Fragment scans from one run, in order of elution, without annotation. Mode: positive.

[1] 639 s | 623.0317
204.9598 3
274.9207 4
290.9141 3
331.9458 13
333.9391 6
351.9508 6
391.9662 3
393.9640 18
413.9691 13
415.9673 13
455.9841 21
457.9801 5
475.9907 17
477.9866 27
478.9862 5
540.0036 70
541.0064 12
558.0160 23
559.0189 4
621.4261 4
623.0314 100

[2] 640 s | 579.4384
323.1885 100
324.1930 24
325.2011 6
579.4385 12

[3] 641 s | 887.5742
323.1907 3
531.2391 16
532.2422 7
548.2355 5
549.2481 6
559.2319 8
591.2585 100
592.2618 39
593.2698 9
608.2617 11
609.2699 38
610.2729 20
611.2736 4
694.5494 4
869.5551 8
870.5614 6
884.6368 7
885.5556 4
885.6278 6
887.5745 22

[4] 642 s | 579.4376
323.1883 100
324.1916 17
325.2028 5
341.2004 3
577.2916 3
579.4404 15

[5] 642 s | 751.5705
158.9461 2
161.1140 1
184.0560 1
226.9356 2
301.1264 1
323.1891 3
400.2693 1
401.2188 1
437.1849 2
438.2056 1
438.2917 2
469.3128 4
480.3562 1
580.4443 1
597.4455 2
613.5026 2
630.5409 3
631.5506 1
685.5343 2
689.4916 1
694.5433 20
695.5468 5
696.5386 3
748.5410 4
749.4930 2
749.5453 2
749.6056 2
751.5715 100

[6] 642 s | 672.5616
108.0216 23
110.0190 3
334.3033 5
335.3078 3
352.3133 100
353.3155 24
354.3220 3
398.3025 3
416.3125 36
417.3174 10
418.3095 3
612.5354 3

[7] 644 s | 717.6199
90.0087 4
108.0220 29
334.2988 6
352.3134 100
353.3173 23
354.3224 3
398.3041 7
399.3088 4
416.3137 95
417.3161 31
418.3148 5
714.5469 3
715.5677 12

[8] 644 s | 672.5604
90.0101 6
108.0217 19
334.3008 8
352.3135 100
353.3167 26
354.3181 3
358.3077 3
398.3031 4
416.3128 30
417.3183 10
422.3073 5
606.5424 4
612.5222 3
669.5125 3

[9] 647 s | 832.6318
90.9492 1
224.1944 1
226.9364 2
253.1209 1
295.1487 1
404.3446 1
405.3445 1
694.5417 1
829.4506 1
829.6339 2
830.6165 2
830.7341 1
831.1228 1
832.6298 100

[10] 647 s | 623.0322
125.9667 4
245.9316 4
248.9644 4
290.9121 4
329.9491 4
331.9446 10
351.9529 8
391.9770 5
393.9656 22
413.9705 9
415.9645 10
455.9863 21
457.9793 5
475.9924 15
477.9857 37
540.0048 74
541.0002 7
558.0197 29
565.4558 4
621.4158 4
623.0300 100

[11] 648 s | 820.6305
496.3199 1
624.5760 1
753.5562 3
754.5597 1
755.5524 1
763.5182 1
764.5357 1
818.6051 1
820.6312 100

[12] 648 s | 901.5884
531.2420 9
532.2448 3
538.2572 3
559.2327 8
563.2625 12
564.2646 4
565.2463 3
591.2593 100
592.2631 33
593.2645 4
607.2498 3
622.2820 9
623.2842 20
624.2861 7
625.2672 10
626.2686 4
869.5609 16
870.5640 9
871.5707 4
885.5578 5
901.5881 23

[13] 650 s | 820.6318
249.1305 1
496.3098 1
753.5494 1
754.5521 1
763.5143 2
764.5190 1
817.5911 1
818.6340 1
820.6313 100

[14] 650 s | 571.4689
137.0397 3
179.0496 2
179.0870 4
180.0515 2
193.0678 3
195.0776 2
253.0934 3
284.2787 2
286.2270 2
313.2668 2
317.2024 4
437.1889 3
544.4769 2
568.3133 2
568.5706 3
569.3077 5
569.3792 4
569.4559 3
571.4689 100

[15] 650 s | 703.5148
85.0019 1
119.0611 1
173.0027 1
226.9349 1
281.0893 1
286.1266 1
299.0518 1
304.1451 1
322.1576 2
328.1401 1
355.1833 1
359.2911 1
405.1904 1
462.2762 1
479.2545 2
480.2589 1
495.2639 1
551.2915 1
591.3851 13
592.3886 5
593.3856 1
647.4440 1
700.5505 2
701.3677 1
701.5171 2
701.5785 2
701.6403 1
703.5157 100

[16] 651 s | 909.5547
158.9440 6
537.2230 23
538.2264 11
555.2372 33
556.2363 14
581.2157 17
582.2204 4
583.2175 4
587.2621 21
588.2611 4
589.2684 3
613.2415 17
614.2443 8
629.2243 6
630.2393 3
631.1569 3
631.2527 100
632.2551 43
633.2574 9
909.5516 95

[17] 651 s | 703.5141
87.0630 1
153.0738 1
163.0554 1
173.0022 1
226.9337 1
286.1362 1
304.1444 1
305.1573 1
322.1522 1
350.1555 2
351.1574 1
434.2840 1
444.2780 1
447.2475 1
448.2451 1
461.2487 2
462.2689 1
479.2566 3
480.2589 1
495.2646 1
565.4517 1
591.3867 15
592.3899 5
593.3932 1
700.5533 1
701.0408 1
701.5587 3
703.5141 100

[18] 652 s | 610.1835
149.0241 10
150.0269 8
167.0375 10
221.0684 34
239.0824 44
240.0800 10
266.9844 17
267.9885 8
281.0422 11
284.9973 34
296.3158 10
299.0503 26
299.2917 6
300.0515 13
301.0504 8
344.9686 9
352.2656 7
355.0608 100
356.0639 22
357.0576 20
400.9800 11
418.9894 8
607.3069 6
607.4070 6
607.4749 12
607.5485 6
608.4925 8
608.6752 23

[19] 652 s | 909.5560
511.2469 4
537.2252 23
538.2263 7
539.2338 4
555.2333 20
556.2384 8
558.2204 4
571.2234 3
581.2153 14
582.2176 7
587.2642 20
588.2634 7
600.2308 4
613.2386 20
614.2495 8
629.2434 3
631.2532 100
632.2595 46
633.2607 10
909.5558 97

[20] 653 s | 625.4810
309.2085 55
310.2117 11
369.2314 7
393.9637 4
475.9871 4
477.9858 9
540.0050 17
558.0093 4
565.4554 9
566.4565 4
622.0295 100
623.0310 30

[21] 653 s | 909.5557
511.2471 5
537.2243 25
538.2264 13
555.2329 25
556.2430 10
581.2144 17
582.2178 7
587.2568 17
588.2714 6
613.2417 17
614.2475 6
615.2457 4
631.2538 100
632.2554 37
633.2605 12
909.5539 86

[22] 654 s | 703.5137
95.0570 1
104.0802 2
149.1170 2
249.0910 1
275.0781 1
322.1530 2
355.0554 1
432.2672 2
447.2430 2
461.2531 2
479.2564 4
480.2749 2
553.4605 2
564.4519 1
565.4602 1
591.3840 20
592.3942 5
593.4035 1
637.4874 1
643.5536 1
663.4575 1
700.5704 3
701.4645 1
701.5626 6
703.5150 100

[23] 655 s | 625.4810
309.2090 31
310.2129 4
455.9836 3
475.9886 4
477.9878 5
540.0052 14
558.0145 6
565.4598 10
566.4623 3
622.0297 100
623.0331 26

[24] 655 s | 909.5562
511.2415 4
537.2244 31
538.2294 10
555.2346 24
556.2425 9
581.2151 12
582.2218 6
587.2579 17
588.2640 6
613.2449 21
614.2451 8
631.2527 100
632.2572 39
633.2578 12
909.5555 91

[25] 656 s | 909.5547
537.2272 28
538.2291 9
555.2339 21
556.2407 9
557.2365 3
569.2526 3
581.2179 19
582.2182 6
587.2656 17
588.2665 6
613.2452 18
614.2430 8
631.2542 100
632.2557 43
633.2612 7
909.5578 66

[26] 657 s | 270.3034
96.0279 2
148.0676 3
184.1856 3
185.1904 2
186.2045 27
187.2080 7
204.0426 2
211.0755 3
226.2366 12
230.1245 3
268.2466 5
270.3035 100

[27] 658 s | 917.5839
480.2496 3
503.2415 8
504.2446 4
521.2523 7
522.2644 2
547.2334 2
552.2711 13
553.2715 7
565.2450 16
566.2440 6
579.2601 42
580.2628 19
581.2734 8
606.2490 8
607.2550 33
608.2564 13
638.2714 3
639.2825 74
640.2850 28
641.2867 8
799.5548 9
800.5626 7
858.5720 5
859.5751 3
885.5569 50
886.5588 31
887.5640 9
917.5846 100

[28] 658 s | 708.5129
439.1992 15
440.2003 4
495.2632 82
496.2669 27
497.2705 5
551.3270 100
552.3313 39
553.3345 6
607.3917 92
608.3950 43
609.3989 9
663.4534 77
664.4590 43
665.4625 10
708.5165 3

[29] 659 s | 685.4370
685.4369 100

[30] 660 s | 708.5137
439.1970 16
440.2032 4
495.2636 82
496.2674 27
497.2686 4
551.3278 100
552.3315 37
553.3344 7
607.3909 92
608.3948 41
609.3957 8
663.4551 75
664.4581 38
665.4615 7

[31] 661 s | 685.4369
685.4366 100

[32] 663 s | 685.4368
685.4366 100

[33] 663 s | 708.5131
439.1993 15
440.2011 4
495.2630 85
496.2674 26
497.2713 4
551.3265 100
552.3297 35
553.3325 8
607.3903 87
608.3939 41
609.3955 8
663.4539 63
664.4575 32
665.4645 6

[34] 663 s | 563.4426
81.0422 3
90.9484 4
95.0589 3
119.0587 3
145.0797 6
147.0952 4
157.0810 2
158.9476 3
159.0978 3
171.0972 3
183.1018 3
187.1296 6
195.0827 3
199.1261 4
211.1316 4
225.1496 3
226.9393 5
267.2003 3
307.1918 25
308.2002 5
310.3044 5
337.1960 3
560.5178 49
561.3154 8
561.3704 7
561.4374 3
561.5192 15
563.4415 100

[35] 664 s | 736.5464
74.0666 35
80.9215 6
147.0942 8
286.9839 6
329.1516 6
369.3466 5
416.3096 19
417.3191 9
465.1908 5
479.3409 6
480.3052 35
482.3107 14
565.4562 6
669.5490 72
670.5452 9
672.5540 33
673.5567 8
721.5274 6
733.5356 5
733.5880 15
734.5034 8
734.6025 6
736.5519 100

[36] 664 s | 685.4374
431.2493 1
685.4370 100

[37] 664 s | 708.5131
439.2007 15
440.2031 5
495.2645 91
496.2679 28
497.2706 5
551.3282 96
552.3306 35
553.3366 8
607.3898 100
608.3954 41
609.3964 6
663.4545 66
664.4587 33
665.4645 9
708.5200 3

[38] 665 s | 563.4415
307.1913 4
559.5184 4
560.5186 100
561.3826 3
561.5201 26
563.4423 20

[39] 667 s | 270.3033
83.0558 2
85.0703 2
102.1015 3
158.1669 3
184.1858 2
186.2033 28
187.2066 8
204.0425 2
226.2384 6
268.2525 3
270.3035 100

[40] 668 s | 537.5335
281.2833 16
282.2677 100
283.2697 20
299.2947 22
300.2981 6

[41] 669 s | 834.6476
496.3132 1
834.6457 100

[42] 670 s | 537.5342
281.2827 17
282.2672 100
283.2691 18
284.2743 4
299.2944 23
300.3061 7

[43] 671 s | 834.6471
834.6469 100

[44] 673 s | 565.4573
90.9502 2
107.0618 1
123.0172 2
133.0830 1
149.1108 2
158.9452 3
163.1268 2
175.1387 1
226.9336 2
264.2557 1
281.2837 2
282.2706 4
284.2794 1
307.2073 1
309.2046 4
310.2141 2
310.3003 3
311.2199 4
311.3062 1
327.3282 1
505.3346 1
562.3663 2
562.5284 4
563.3145 2
563.3779 2
563.4447 6
565.4572 100

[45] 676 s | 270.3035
158.1719 3
186.2049 31
187.2091 5
204.0450 2
213.1005 2
226.2376 15
268.2506 2
270.3022 100

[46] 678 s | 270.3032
83.0557 2
102.1016 3
134.9834 2
140.9614 2
142.1358 2
186.2047 36
187.2055 6
204.0461 6
226.2403 5
254.2339 2
270.3030 100

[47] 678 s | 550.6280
90.9502 2
107.0617 1
119.0622 1
149.0758 1
157.0811 1
158.9447 1
179.0840 1
197.1128 1
205.1394 1
264.2558 1
277.1298 1
296.3197 2
298.3362 3
321.2060 1
349.2428 1
356.3808 2
459.3689 1
472.3711 1
547.3593 1
547.5305 1
548.2923 1
548.5340 1
548.6135 1
550.6274 100

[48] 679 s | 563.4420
105.0458 3
107.0620 3
119.0611 4
121.0776 4
135.0955 6
147.0931 2
149.1106 3
157.0794 3
158.9447 5
159.0984 3
161.1162 3
163.0914 6
173.0811 3
199.1310 3
226.9348 4
264.2563 2
267.2033 3
282.2703 3
285.2077 3
286.2146 3
307.1938 32
308.1942 8
309.2061 3
559.5110 3
560.5185 47
561.3571 4
561.5207 14
563.4425 100

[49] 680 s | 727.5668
226.9373 2
319.1786 65
320.1824 11
349.1902 3
563.4416 2
588.5279 3
685.4373 50
686.4422 24
687.4463 5
703.4399 2
724.6089 2
725.5226 2
725.6031 2
727.5674 100

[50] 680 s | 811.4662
128.1211 2
135.0962 2
148.9387 2
226.9328 2
270.9785 3
277.2588 2
555.2251 9
556.2272 3
558.2111 2
583.2512 9
585.2532 3
715.6122 2
768.6163 2
808.6286 3
808.6718 2
809.3624 2
809.5635 2
809.6890 3
811.4642 100

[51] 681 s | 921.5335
551.2664 4
565.1956 4
583.2131 5
593.1955 8
594.1970 3
625.2225 100
626.2234 39
627.2211 30
628.2218 15
642.2263 9
643.2292 36
644.2344 15
645.2346 19
646.2429 4
903.5195 10
904.5231 5
905.5275 4
918.5778 4
918.6581 3
919.6886 8
921.5339 10

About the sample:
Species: Sarcophyton glaucum
Instrument: maXis
Study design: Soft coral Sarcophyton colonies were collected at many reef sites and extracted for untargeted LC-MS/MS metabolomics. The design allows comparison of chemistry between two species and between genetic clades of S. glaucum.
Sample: genotype: clade F; material: soft coral tissue, dried; extract: dichloromethane-methanol (1:1); latitude and longitude as deposited: 7.18 N, 134.36 E; method: C18 reverse phase, ESI positive, maXis
Project: Sarcophyton coral samples from Palau
